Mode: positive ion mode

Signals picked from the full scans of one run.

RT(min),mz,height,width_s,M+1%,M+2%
3.36,240.150,1.8e4,3,16,-
3.36,694.168,1.5e4,2,-,-
3.36,833.201,1.3e4,2,-,-
3.36,693.999,1.2e4,3,100,-
3.36,694.503,9.3e3,2,-,-
3.36,833.396,8.3e3,2,-,-
3.36,832.398,8.2e3,2,-,-
3.36,870.410,6.4e3,3,-,-
3.36,693.832,5.3e3,3,54,-
3.36,725.511,4.8e3,3,-,-
3.36,840.386,4.6e3,2,-,-
3.36,870.613,3.9e3,3,-,-
3.36,700.491,3.7e3,2,-,-
3.36,724.846,3.2e3,4,54,-
3.36,700.656,2.9e3,3,-,-
3.36,877.602,2.6e3,3,-,-
3.37,832.602,1.8e4,3,18,-
3.37,870.011,1.0e4,3,-,-
3.37,870.210,8.9e3,2,-,-
3.37,869.810,8.7e3,3,23,-
3.37,725.178,8.1e3,3,-,-
3.37,725.010,6.7e3,3,119,-
3.37,869.614,3.4e3,5,-,-
3.37,703.265,2.7e3,2,-,-
3.37,942.392,8.5e3,2,98,-
3.37,641.248,4.7e3,2,96,-
3.37,594.294,3.7e3,2,80,-
3.37,792.058,2.6e3,3,110,-
3.37,877.799,2.5e3,2,-,-
3.38,594.545,4.4e3,3,42,-
3.38,257.135,4.0e3,3,-,-
3.39,341.131,3.1e3,2,-,-
3.39,830.676,2.6e3,6,-,-
3.39,726.914,1.2e4,2,46,-
3.39,726.663,8.1e3,2,142,-
3.39,736.648,3.0e3,2,-,-
3.39,968.548,2.7e3,2,172,-
3.39,589.322,2.6e3,2,-,-
3.39,203.033,2.6e3,4,-,-
3.39,709.153,2.5e3,2,-,-
3.40,736.399,3.9e3,2,49,-
3.41,592.123,6.3e3,3,-,-
3.41,754.963,2.6e3,2,-,-
3.41,740.152,9.2e3,3,46,-
3.41,592.322,9.0e3,2,-,-
3.41,185.022,7.7e3,31,-,-
3.41,592.524,7.4e3,3,-,-
3.41,592.723,5.0e3,2,-,-
3.41,744.672,3.3e3,2,-,-
3.42,739.897,5.2e3,3,134,-
3.42,933.060,3.1e3,3,-,-
3.42,271.913,2.5e3,5,-,-
3.42,991.249,3.8e3,4,-,-
3.43,203.063,1.1e4,3,-,-
3.43,387.135,8.9e3,2,22,-
3.43,991.313,3.8e3,5,-,-
3.43,932.825,2.6e3,2,-,-
3.43,758.425,1.4e4,2,30,-
3.43,718.434,6.0e3,2,-,-
3.43,236.999,2.9e3,6,-,-
3.43,220.023,2.6e3,16,-,-
3.44,805.386,1.9e4,2,7,-
3.44,805.186,1.6e4,2,20,-
3.44,805.585,1.5e4,2,-,-
3.44,758.432,1.4e4,2,30,-
3.44,805.786,9.6e3,2,-,-
3.44,842.400,7.0e3,2,30,-
3.44,842.998,4.7e3,3,-,-
3.44,812.976,3.7e3,2,-,-
3.44,813.174,3.1e3,2,-,-
3.44,842.194,3.1e3,3,-,-
3.44,812.774,2.7e3,3,-,-
3.44,813.379,2.5e3,1,-,-
3.44,842.597,8.5e3,2,10,-
3.44,842.799,8.0e3,2,-,-
3.44,804.986,7.7e3,2,77,-
3.44,843.200,2.7e3,2,-,-
3.45,735.181,2.8e3,2,-,-
3.45,688.167,3.4e3,2,-,-
3.45,687.971,2.9e3,3,-,-
3.45,859.704,2.5e3,2,67,-
3.47,592.369,1.6e4,2,27,-
3.48,574.358,2.0e4,3,29,7
3.48,229.142,4.1e3,3,-,-
3.48,701.816,2.9e3,3,-,-
3.48,720.793,2.7e3,2,82,-
3.49,304.247,1.3e4,2,16,-
3.49,844.213,5.0e3,3,-,-
3.49,844.009,4.7e3,2,-,-
3.49,843.808,3.5e3,2,29,-
3.49,703.342,3.1e3,2,122,-
3.49,703.846,2.5e3,3,-,-
3.49,844.410,3.2e3,2,-,-
3.49,881.227,2.9e3,5,-,-
3.49,218.974,2.7e3,14,-,-
3.50,331.209,9.7e3,4,19,-
3.50,756.410,4.4e3,2,-,-
3.51,183.077,3.3e3,2,-,-
3.51,271.913,2.7e3,4,-,-
3.52,231.907,7.8e3,131,-,-
